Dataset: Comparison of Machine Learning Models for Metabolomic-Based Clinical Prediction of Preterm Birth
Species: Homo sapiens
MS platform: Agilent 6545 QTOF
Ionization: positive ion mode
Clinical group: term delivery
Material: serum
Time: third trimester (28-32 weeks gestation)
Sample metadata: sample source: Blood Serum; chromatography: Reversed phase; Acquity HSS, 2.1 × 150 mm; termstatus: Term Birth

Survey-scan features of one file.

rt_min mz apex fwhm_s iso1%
5.78 463.249 4.3e2 7 -
5.79 98.984 8.9e2 4 -
5.80 309.129 6.1e2 5 -
5.80 61.508 4.2e2 3 -
5.81 537.323 1.7e3 7 27
5.81 200.128 5.5e2 3 -
5.82 249.109 1.4e3 3 -
5.82 238.142 5.9e2 3 -
5.83 156.068 1.5e3 8 -
5.83 241.140 1.0e3 5 -
5.83 274.141 9.0e2 4 -
5.83 327.177 6.4e2 4 -
5.83 314.231 5.5e2 2 -
5.83 246.130 5.3e2 4 -
5.83 285.065 3.7e2 6 -
5.84 296.108 4.2e2 3 -
5.84 107.966 9.2e2 3 -
5.84 217.589 8.1e2 4 -
5.84 263.057 8.0e2 3 -
5.84 345.157 6.3e2 3 -
5.84 307.660 6.3e2 3 -
5.84 190.000 6.2e2 4 -
5.84 203.111 5.8e2 4 -
5.84 327.143 5.2e2 5 -
5.84 331.618 5.0e2 3 -
5.84 259.102 4.6e2 4 -
5.84 333.037 4.4e2 3 -
5.84 212.599 4.3e2 3 -
5.84 350.028 4.3e2 5 -
5.84 131.929 4.3e2 3 -
5.84 314.149 3.8e2 2 -
5.84 186.005 3.2e2 4 -
5.84 225.109 3.1e2 3 -
5.85 321.121 1.7e3 3 -
5.85 313.147 1.7e3 3 29
5.85 419.194 1.6e3 3 -
5.85 297.062 1.4e3 4 -
5.85 229.075 1.3e3 4 -
5.85 223.049 1.3e3 4 -
5.85 360.056 1.1e3 3 -
5.85 311.146 1.1e3 4 23
5.85 205.083 8.7e2 5 -
5.85 298.172 6.5e2 3 -
5.85 403.228 6.5e2 5 -
5.85 332.120 6.0e2 4 -
5.85 334.137 5.0e2 3 -
5.85 456.140 4.9e2 3 -
5.85 217.088 4.2e2 2 -
5.85 220.086 3.9e2 3 -
5.85 251.088 3.8e2 12 -
5.85 245.047 3.6e2 3 -
5.85 449.222 3.5e2 2 -
5.85 293.053 3.1e2 2 -
5.85 281.097 1.4e3 4 -
5.85 117.091 1.4e3 4 -
5.85 219.089 1.0e3 4 -
5.85 324.134 9.7e2 3 -
5.85 155.038 4.6e2 3 -
5.85 432.163 3.9e2 2 -
5.85 291.120 3.6e2 4 -
5.85 365.048 3.1e2 2 -
5.86 71.085 1.2e3 6 -
5.86 112.991 6.1e2 7 -
5.86 469.192 3.6e2 2 -
5.86 187.004 3.5e2 4 -
5.86 235.092 1.5e3 7 -
5.86 533.186 4.6e2 2 -
5.86 140.068 4.5e2 8 -
5.86 233.096 3.2e2 3 -
5.87 136.056 1.6e3 8 -
5.87 149.012 7.5e2 8 -
5.87 253.103 4.5e2 7 -
5.87 137.551 3.8e2 6 -
5.87 279.073 3.5e2 4 -
5.87 339.095 3.1e2 3 -
5.88 161.065 1.3e3 8 -
5.88 375.234 1.4e3 8 -
5.88 223.093 3.6e2 3 -
5.88 156.051 3.4e2 4 -
5.88 144.061 3.2e2 5 -
5.88 203.065 3.1e2 2 -
5.89 581.349 9.6e2 8 31
5.89 329.192 8.4e2 6 -
5.89 345.188 3.3e2 3 -
5.89 290.044 8.0e2 8 -
5.89 196.131 5.8e2 3 -
5.89 241.104 4.4e2 6 -
5.90 283.151 9.9e2 8 -
5.90 237.109 8.8e2 5 -
5.90 265.104 6.0e2 9 -
5.90 123.080 7.8e2 4 -
5.90 98.976 3.3e2 4 -
5.91 465.247 4.7e2 3 -
5.91 207.099 1.7e3 13 -
5.92 156.138 4.9e2 3 -
5.94 355.126 8.7e2 3 -
5.94 229.141 7.8e2 4 -
5.94 374.214 5.4e2 5 -
5.95 149.059 6.5e2 3 -
5.95 273.167 5.9e2 4 -
5.96 179.104 4.7e2 5 -
5.96 223.093 4.3e2 4 -
5.96 279.156 3.8e2 11 -
5.97 223.130 1.2e3 4 -
5.97 152.017 4.1e2 3 -
5.97 195.099 7.0e2 5 -
5.97 327.177 6.7e2 4 -
5.98 625.375 7.2e2 7 -
5.98 209.078 6.1e2 5 -
5.98 420.264 3.8e2 8 -
5.98 277.141 3.1e2 5 -
5.99 287.182 6.0e2 6 -
5.99 139.112 5.6e2 4 -
5.99 333.143 9.4e2 4 -
5.99 219.098 3.9e2 6 -
5.99 157.123 3.7e2 2 -
5.99 112.967 3.2e2 4 -
6.00 144.139 9.3e2 3 -
6.00 111.968 3.7e2 5 -
6.01 224.127 3.4e2 6 -
6.01 309.166 3.1e2 8 -
6.02 669.401 3.4e2 5 -
6.02 249.109 3.3e2 5 -
6.02 325.160 3.6e2 12 -
6.02 257.136 3.4e2 7 -
6.03 295.151 9.1e2 6 -
6.03 61.508 3.4e2 7 -
6.04 280.018 5.9e2 3 -
6.04 91.006 3.6e2 6 -
6.04 281.135 1.1e3 4 -
6.04 177.007 3.7e2 4 -
6.05 271.150 9.5e2 7 -
6.06 203.104 9.0e2 3 -
6.07 464.290 5.3e2 9 -
6.07 177.148 5.2e2 3 -
6.07 142.122 3.1e2 2 -
6.08 309.130 9.8e2 4 -
6.08 261.103 5.0e2 2 -
6.09 163.568 1.7e3 4 -
6.09 313.161 6.6e2 8 -
6.09 128.564 3.6e2 2 -
6.09 223.094 1.2e3 4 -
6.10 247.153 1.2e3 4 -
6.10 143.054 5.7e2 4 -
6.10 127.073 4.4e2 39 -
6.10 293.135 4.1e2 19 -
6.10 943.989 3.7e2 3 -
6.10 291.117 1.7e3 4 -
6.10 237.146 8.7e2 6 -
6.10 164.069 3.8e2 2 -
6.10 97.007 3.8e2 17 -
6.10 317.193 3.6e2 2 -
6.10 177.006 3.5e2 27 -
6.11 265.141 5.8e2 28 -
6.11 239.162 8.7e2 5 -
6.12 239.088 1.0e3 3 -
6.12 508.316 5.3e2 8 -
6.12 282.166 4.4e2 3 -
6.12 283.151 1.8e3 4 16
6.13 390.221 3.5e2 5 -
6.13 271.150 1.2e3 3 -
6.15 88.509 5.3e2 81 -
6.15 239.125 4.5e2 4 -
6.17 202.099 6.0e2 3 -
6.17 225.110 5.4e2 5 -
6.17 249.109 4.2e2 5 -
6.17 143.054 4.1e2 3 -
6.18 287.182 3.2e2 6 -
6.18 339.177 3.2e2 2 -
6.19 285.097 8.5e2 4 -
6.19 309.166 3.2e2 2 -
6.20 211.093 7.6e2 4 -
6.20 551.339 1.7e3 9 24
6.20 325.161 4.7e2 10 -
6.20 347.159 3.8e2 2 -
6.21 303.119 8.8e2 4 -
6.21 233.076 4.2e2 3 -
6.21 125.095 3.3e2 2 -
6.22 209.114 4.3e2 6 -
6.23 233.115 6.2e2 8 -
6.25 357.187 1.4e3 3 -
6.25 241.141 6.4e2 5 -
6.25 69.515 3.1e2 3 -
6.26 302.232 4.8e2 3 -
6.26 305.135 3.9e2 6 -
6.26 239.162 1.3e3 3 -
6.27 237.109 1.0e3 5 -
6.27 180.048 7.0e2 3 -
6.27 341.192 4.4e2 3 -
6.27 595.365 1.3e3 8 28
6.28 183.148 5.2e2 4 -
6.29 197.078 7.7e2 4 -
6.30 249.109 5.1e2 9 -
6.30 225.146 4.2e2 3 -
6.30 521.290 3.1e2 5 -
6.31 264.157 1.0e3 4 -
6.31 111.968 3.1e2 3 -
6.31 267.120 9.8e2 4 -
6.31 291.119 3.4e2 3 -
6.32 105.033 7.6e2 4 -
